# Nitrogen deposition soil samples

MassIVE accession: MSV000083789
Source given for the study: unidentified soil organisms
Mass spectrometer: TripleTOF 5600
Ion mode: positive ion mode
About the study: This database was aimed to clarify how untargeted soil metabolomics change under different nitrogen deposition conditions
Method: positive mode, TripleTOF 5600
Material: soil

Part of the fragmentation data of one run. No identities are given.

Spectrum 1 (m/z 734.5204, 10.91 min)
72.084 = 5
384.332 = 6
663.456 = 9
681.592 = 11
685.369 = 4
685.435 = 100
686.453 = 4
717.608 = 6
734.528 = 28

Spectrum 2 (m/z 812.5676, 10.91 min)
121.089 = 7
149.121 = 6
150.090 = 4
150.111 = 13
150.128 = 100
313.283 = 8
695.636 = 12
812.565 = 9

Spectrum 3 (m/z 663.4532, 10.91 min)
327.078 = 9
383.139 = 19
439.201 = 41
495.263 = 99
496.267 = 6
551.324 = 100
552.330 = 6
607.385 = 76
608.390 = 7
663.447 = 55

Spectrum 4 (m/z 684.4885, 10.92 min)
327.077 = 24
383.140 = 57
385.328 = 7
401.349 = 5
429.087 = 5
439.203 = 86
495.263 = 100
497.270 = 9
498.272 = 18
499.275 = 11
551.329 = 21
554.340 = 14
555.336 = 12
610.407 = 7
611.410 = 22
648.631 = 9
666.578 = 8
666.600 = 10
666.629 = 6
667.462 = 64
667.644 = 5
684.490 = 6

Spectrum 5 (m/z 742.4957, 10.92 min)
80.051 = 100
439.202 = 7
495.265 = 28
551.329 = 32
607.390 = 38
663.452 = 69
742.494 = 60

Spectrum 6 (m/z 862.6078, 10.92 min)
80.052 = 16
276.274 = 5
383.127 = 5
439.201 = 44
495.265 = 100
523.465 = 4
551.331 = 50
607.380 = 36
663.449 = 33
663.474 = 19
686.453 = 5

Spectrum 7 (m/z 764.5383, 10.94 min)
102.129 = 100
495.268 = 14
551.328 = 13
575.499 = 4
607.386 = 18
663.449 = 34
735.636 = 8

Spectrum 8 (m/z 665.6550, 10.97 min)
100.113 = 7
364.356 = 6
366.373 = 6
381.381 = 21
383.396 = 19
384.324 = 7
401.358 = 4
496.280 = 5
497.268 = 12
553.337 = 5
609.399 = 9
647.639 = 100
665.647 = 42

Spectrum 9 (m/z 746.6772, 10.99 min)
285.245 = 6
339.290 = 5
384.327 = 35
401.353 = 33
549.485 = 10
665.592 = 100
683.606 = 23
701.617 = 48
746.670 = 10

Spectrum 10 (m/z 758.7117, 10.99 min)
117.069 = 6
355.300 = 6
367.303 = 7
384.324 = 82
401.349 = 52
401.386 = 10
412.353 = 9
414.368 = 26
431.398 = 31
549.454 = 6
578.561 = 10
665.576 = 6
665.590 = 16
665.616 = 12
685.636 = 7
695.632 = 100
695.698 = 8
713.620 = 12
713.672 = 8
713.689 = 7
740.583 = 7
758.722 = 18

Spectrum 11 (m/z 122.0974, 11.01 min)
41.043 = 3
51.026 = 3
53.042 = 5
65.041 = 4
66.049 = 2
77.041 = 31
78.037 = 3
79.056 = 38
80.051 = 5
81.072 = 5
92.050 = 3
94.067 = 2
106.067 = 33
107.074 = 20
120.082 = 7
122.098 = 100

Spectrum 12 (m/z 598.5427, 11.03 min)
255.225 = 17
580.532 = 25
580.560 = 100

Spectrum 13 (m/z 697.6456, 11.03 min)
80.053 = 23
80.949 = 6
100.115 = 20
108.092 = 5
149.132 = 5
339.352 = 4
379.373 = 39
380.357 = 9
381.398 = 4
397.387 = 4
424.363 = 9
425.380 = 18
620.609 = 6
634.604 = 22
643.590 = 17
661.580 = 17
661.619 = 100
679.578 = 6
679.607 = 17
679.631 = 41
680.597 = 12

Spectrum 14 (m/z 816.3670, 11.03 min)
91.056 = 6
147.088 = 10
159.085 = 5
163.073 = 5
177.094 = 3
325.148 = 8
577.532 = 10
667.622 = 11
681.588 = 11
816.371 = 100

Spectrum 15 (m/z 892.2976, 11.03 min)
207.037 = 7
221.088 = 19
223.071 = 11
281.052 = 28
341.018 = 12
341.040 = 7
355.072 = 100
371.101 = 31
429.082 = 19
445.107 = 8
445.128 = 23
503.097 = 13
503.117 = 19
519.129 = 30
815.211 = 24
892.297 = 32

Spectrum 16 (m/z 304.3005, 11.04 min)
58.070 = 19
91.055 = 100
212.235 = 48
262.217 = 10
304.298 = 99

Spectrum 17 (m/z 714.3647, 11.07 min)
121.069 = 7
133.062 = 13
163.069 = 10
163.080 = 17
264.265 = 8
358.317 = 11
384.333 = 6
386.349 = 35
401.341 = 16
402.338 = 6
414.381 = 11
415.378 = 18
431.401 = 17
432.407 = 12
669.619 = 37
679.316 = 11
679.558 = 8
696.559 = 19
696.641 = 100
696.676 = 11
697.663 = 8
714.374 = 99

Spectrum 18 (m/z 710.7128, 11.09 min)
364.355 = 5
381.383 = 16
382.377 = 5
383.398 = 20
384.316 = 8
423.353 = 16
647.642 = 100
665.623 = 6
665.655 = 38

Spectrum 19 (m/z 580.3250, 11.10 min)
81.072 = 8
95.088 = 9
109.102 = 9
259.239 = 18
264.269 = 9
266.290 = 22
276.265 = 100
278.288 = 43
284.255 = 9
286.274 = 22
290.259 = 19
290.284 = 19
294.274 = 16
326.278 = 27
338.264 = 14
532.510 = 30
544.509 = 66
562.502 = 33
562.518 = 93
562.556 = 9
576.508 = 18
580.333 = 64

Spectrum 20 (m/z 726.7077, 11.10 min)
364.360 = 7
381.383 = 30
645.628 = 100
663.632 = 23
681.651 = 75
681.697 = 5

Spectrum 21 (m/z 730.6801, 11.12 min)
384.328 = 22
386.341 = 29
401.354 = 20
403.372 = 13
414.374 = 8
431.402 = 5
589.522 = 4
667.613 = 100
685.624 = 35
694.633 = 4
695.653 = 19
713.645 = 8
723.599 = 88
730.686 = 10

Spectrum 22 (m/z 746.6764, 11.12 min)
384.327 = 36
401.355 = 31
665.597 = 100
683.606 = 24
701.619 = 48

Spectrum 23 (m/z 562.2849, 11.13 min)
105.067 = 6
155.070 = 12
173.080 = 31
280.267 = 8
345.153 = 15
399.192 = 5
544.508 = 17
545.259 = 100
545.295 = 12

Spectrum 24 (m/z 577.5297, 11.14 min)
123.054 = 4
333.286 = 21
513.510 = 5
541.501 = 23
541.536 = 7
559.513 = 100

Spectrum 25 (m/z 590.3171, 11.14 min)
89.059 = 8
111.043 = 17
129.055 = 13
133.082 = 12
155.073 = 18
173.082 = 28
201.115 = 14
227.126 = 15
247.205 = 11
333.290 = 21
335.257 = 4
373.183 = 36
373.203 = 7
447.250 = 10
541.505 = 5
573.265 = 14
573.295 = 100
573.326 = 5
573.406 = 24
573.475 = 8

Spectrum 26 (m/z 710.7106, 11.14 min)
105.071 = 4
131.088 = 7
353.299 = 5
355.295 = 20
367.291 = 7
381.389 = 7
383.393 = 16
384.326 = 100
401.356 = 32
423.363 = 9
647.635 = 61
647.663 = 20
665.603 = 38
665.650 = 45

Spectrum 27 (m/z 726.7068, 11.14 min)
364.350 = 11
381.383 = 29
488.408 = 4
627.627 = 6
645.629 = 100
649.657 = 8
663.645 = 27
681.607 = 8
681.649 = 73
681.688 = 7
708.604 = 4
709.563 = 4

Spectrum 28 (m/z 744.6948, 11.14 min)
381.389 = 7
384.317 = 5
384.332 = 16
386.344 = 27
401.356 = 26
403.362 = 8
403.387 = 5
428.397 = 5
667.616 = 100
685.624 = 49
726.585 = 5
726.640 = 5

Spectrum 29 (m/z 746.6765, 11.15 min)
384.327 = 38
401.353 = 32
665.595 = 100
683.608 = 20
701.619 = 48

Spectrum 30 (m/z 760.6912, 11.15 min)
355.298 = 5
384.328 = 43
401.353 = 32
665.596 = 100
683.606 = 25
701.614 = 50

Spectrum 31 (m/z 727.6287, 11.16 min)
381.382 = 14
382.388 = 16
645.625 = 6
646.629 = 100
664.636 = 29
682.651 = 74
709.650 = 7
727.620 = 73

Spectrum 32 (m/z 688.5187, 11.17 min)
164.094 = 17
223.080 = 3
384.327 = 3
385.322 = 3
386.336 = 4
387.344 = 16
388.352 = 2
402.368 = 9
403.360 = 5
429.373 = 2
432.091 = 2
433.087 = 10
620.508 = 3
653.585 = 9
653.624 = 12
670.521 = 1
670.601 = 4
670.622 = 3
670.639 = 17
671.616 = 5
671.637 = 4
688.516 = 100

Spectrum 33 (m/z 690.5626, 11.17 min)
85.103 = 1
133.089 = 2
195.036 = 3
217.125 = 2
255.216 = 1
345.015 = 3
355.311 = 2
535.487 = 2
655.603 = 1
672.643 = 2
673.489 = 2
688.578 = 7
688.628 = 10
688.666 = 11
690.556 = 100

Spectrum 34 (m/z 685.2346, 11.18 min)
73.049 = 4
105.071 = 6
207.030 = 7
221.085 = 8
222.084 = 5
267.000 = 5
281.048 = 4
341.018 = 24
342.017 = 27
355.069 = 11
356.068 = 14
384.324 = 23
386.340 = 54
401.351 = 19
403.367 = 22
429.087 = 13
430.084 = 32
667.609 = 100

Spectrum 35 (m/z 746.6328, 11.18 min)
384.327 = 39
401.353 = 32
665.596 = 100
683.601 = 24
701.618 = 50

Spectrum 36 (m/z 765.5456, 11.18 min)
102.131 = 3
105.069 = 2
216.207 = 2
355.296 = 3
367.298 = 5
384.328 = 27
401.344 = 6
401.366 = 2
483.288 = 2
575.513 = 2
576.510 = 29
648.639 = 8
665.557 = 3
665.601 = 13
666.637 = 3
666.679 = 2
667.610 = 2
680.567 = 3
706.621 = 2
707.650 = 2
748.494 = 2
765.543 = 100

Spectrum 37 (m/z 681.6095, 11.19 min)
100.113 = 5
364.358 = 10
381.385 = 40
645.625 = 100
663.638 = 27

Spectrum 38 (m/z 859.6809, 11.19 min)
158.165 = 11
195.035 = 20
534.411 = 5
647.651 = 64
774.644 = 90
774.681 = 100
859.688 = 13

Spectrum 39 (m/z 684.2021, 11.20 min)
73.049 = 7
147.066 = 7
207.034 = 9
221.085 = 21
267.000 = 11
281.051 = 13
295.104 = 4
324.988 = 5
341.019 = 70
355.070 = 39
400.985 = 8
429.088 = 78
648.641 = 3
666.600 = 4
684.201 = 100

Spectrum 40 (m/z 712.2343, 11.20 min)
147.068 = 9
207.035 = 11
221.087 = 21
267.002 = 13
281.057 = 19
325.003 = 16
341.027 = 20
355.082 = 16
400.989 = 10
569.448 = 30
645.636 = 14
648.642 = 12
649.651 = 19
666.647 = 15
667.647 = 30
676.613 = 18
681.662 = 12
694.586 = 16
694.615 = 11
694.636 = 10
694.675 = 10
712.231 = 100

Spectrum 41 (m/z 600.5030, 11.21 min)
296.290 = 12
298.328 = 9
314.302 = 7
328.283 = 5
397.386 = 19
564.539 = 14
582.543 = 100

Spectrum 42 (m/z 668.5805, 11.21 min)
105.073 = 6
330.262 = 9
382.385 = 9
385.327 = 11
386.334 = 9
387.346 = 8
402.366 = 4
403.373 = 4
632.568 = 14
650.571 = 82
650.658 = 24
651.557 = 6
668.583 = 100

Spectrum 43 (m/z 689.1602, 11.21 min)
73.048 = 7
105.073 = 2
148.065 = 2
208.031 = 2
209.032 = 3
224.083 = 3
286.054 = 4
342.007 = 2
343.012 = 6
344.008 = 8
344.017 = 2
345.018 = 10
346.020 = 4
357.067 = 6
358.057 = 5
359.061 = 3
431.082 = 3
432.083 = 6
432.111 = 10
433.082 = 12
434.081 = 6
689.166 = 100

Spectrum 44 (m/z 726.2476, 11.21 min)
100.114 = 4
364.362 = 11
381.381 = 45
474.368 = 5
645.627 = 97
649.646 = 6
663.611 = 4
663.640 = 24
663.669 = 6
667.664 = 10
681.601 = 7
681.651 = 100

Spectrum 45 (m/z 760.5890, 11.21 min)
184.074 = 14
384.325 = 26
401.353 = 26
665.593 = 100
683.604 = 20
701.618 = 53
760.593 = 34

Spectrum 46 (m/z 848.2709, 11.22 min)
184.068 = 12
281.050 = 23
341.021 = 38
355.070 = 52
355.282 = 14
367.301 = 7
371.097 = 27
371.117 = 46
384.301 = 7
384.328 = 83
384.352 = 20
401.337 = 9
401.352 = 26
429.102 = 42
445.128 = 20
445.137 = 12
575.512 = 40
665.599 = 100
760.620 = 10
760.646 = 31
760.690 = 10
848.268 = 27

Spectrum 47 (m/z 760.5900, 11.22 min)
184.074 = 15
355.297 = 5
384.326 = 31
401.354 = 26
665.595 = 100
683.593 = 9
683.625 = 8
701.616 = 63
760.586 = 25

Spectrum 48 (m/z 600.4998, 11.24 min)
97.103 = 6
109.104 = 5
157.085 = 4
175.147 = 4
261.260 = 4
266.287 = 15
270.254 = 6
278.288 = 6
284.289 = 4
296.293 = 15
298.321 = 7
314.315 = 5
397.382 = 55
397.415 = 5
439.376 = 9
546.519 = 8
546.548 = 8
564.533 = 19
566.561 = 28
582.537 = 100
583.437 = 12
583.460 = 12

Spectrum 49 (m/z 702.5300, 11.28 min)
384.326 = 16
385.330 = 19
386.342 = 16
401.353 = 16
402.356 = 15
403.367 = 6
666.599 = 67
667.610 = 100
684.612 = 13
685.623 = 13

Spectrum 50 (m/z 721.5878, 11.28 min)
115.045 = 2
331.181 = 2
357.302 = 2
383.409 = 3
384.324 = 3
385.324 = 5
386.336 = 10
387.337 = 2
402.356 = 5
403.356 = 3
404.367 = 2
549.490 = 2
666.608 = 2
667.573 = 2
668.607 = 40
686.609 = 4
686.639 = 9
703.712 = 2
704.514 = 2
704.611 = 2
704.636 = 10
721.579 = 100

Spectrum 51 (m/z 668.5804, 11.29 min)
385.336 = 6
386.345 = 5
387.342 = 14
403.379 = 4
404.368 = 4
480.396 = 6
496.428 = 4
615.594 = 4
632.569 = 6
650.568 = 90
650.622 = 12
650.648 = 12
651.504 = 4
668.577 = 100

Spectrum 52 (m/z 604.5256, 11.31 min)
87.045 = 8
121.065 = 8
163.075 = 8
177.129 = 45
178.129 = 3
207.102 = 36
214.257 = 3
219.141 = 4
263.164 = 64
334.264 = 3
475.204 = 3
475.240 = 16
531.267 = 3
531.308 = 7
562.461 = 9
604.520 = 100

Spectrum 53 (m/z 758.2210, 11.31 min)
74.098 = 10
177.126 = 10
276.273 = 10
281.050 = 30
326.300 = 8
341.006 = 10
355.081 = 9
384.319 = 18
401.360 = 19
431.397 = 18
503.099 = 13
603.538 = 100
663.614 = 12
667.602 = 21
667.622 = 38
681.620 = 9
695.640 = 52
695.667 = 18
713.654 = 12
740.570 = 10
740.603 = 25
758.232 = 42

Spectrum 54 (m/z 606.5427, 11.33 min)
81.072 = 1
88.045 = 2
95.084 = 2
178.132 = 3
208.105 = 1
263.171 = 3
264.164 = 6
334.232 = 2
352.251 = 2
353.263 = 1
518.548 = 2
564.546 = 13
588.464 = 8
588.525 = 6
606.535 = 100

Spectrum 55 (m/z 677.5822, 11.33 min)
136.064 = 12
137.063 = 20
150.078 = 77
151.081 = 28
191.180 = 5
253.228 = 21
407.369 = 12
592.512 = 9
677.578 = 100

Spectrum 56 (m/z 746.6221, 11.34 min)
384.327 = 37
401.353 = 34
566.551 = 4
665.597 = 100
683.609 = 22
701.617 = 45

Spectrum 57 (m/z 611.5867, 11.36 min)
147.066 = 4
221.086 = 9
222.085 = 6
223.079 = 4
267.000 = 9
268.003 = 7
268.996 = 5
281.053 = 9
283.047 = 9
312.262 = 9
326.277 = 4
340.303 = 7
355.071 = 23
356.072 = 14
357.068 = 29
576.506 = 100
593.569 = 14

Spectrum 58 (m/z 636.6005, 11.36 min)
95.087 = 6
337.286 = 6
339.291 = 17
346.328 = 5
539.532 = 5
557.539 = 6
578.517 = 5
587.541 = 21
591.581 = 5
601.516 = 100
602.457 = 8
605.552 = 9
605.578 = 14
618.597 = 20
619.483 = 30
619.517 = 5

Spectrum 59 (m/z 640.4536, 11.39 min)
46.068 = 7
85.104 = 6
95.086 = 6
125.136 = 14
175.148 = 11
306.239 = 11
355.300 = 4
359.328 = 33
385.333 = 13
605.484 = 5
622.454 = 37
622.617 = 11
640.455 = 100

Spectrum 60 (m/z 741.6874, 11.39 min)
364.357 = 7
381.384 = 13
382.381 = 6
384.328 = 13
401.349 = 8
442.407 = 19
459.433 = 4
645.625 = 10
646.629 = 100
664.627 = 24
681.654 = 11
682.630 = 6
682.660 = 47
682.692 = 14
723.666 = 40
723.692 = 8
723.713 = 5
741.697 = 26

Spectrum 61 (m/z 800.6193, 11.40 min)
100.113 = 5
184.073 = 24
339.290 = 22
384.327 = 25
401.354 = 33
442.411 = 5
459.426 = 4
523.475 = 11
603.541 = 19
621.555 = 4
665.595 = 100
683.603 = 17
701.614 = 55
723.669 = 4
723.689 = 5
800.610 = 47

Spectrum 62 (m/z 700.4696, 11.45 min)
105.071 = 6
384.326 = 37
386.339 = 7
401.354 = 24
401.373 = 9
427.319 = 6
615.488 = 36
641.618 = 6
664.580 = 9
664.614 = 10
665.591 = 100
682.589 = 11
682.620 = 7
682.641 = 5
683.606 = 42
700.469 = 6

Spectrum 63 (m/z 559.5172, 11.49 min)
45.037 = 1
195.041 = 2
542.405 = 2
559.513 = 100
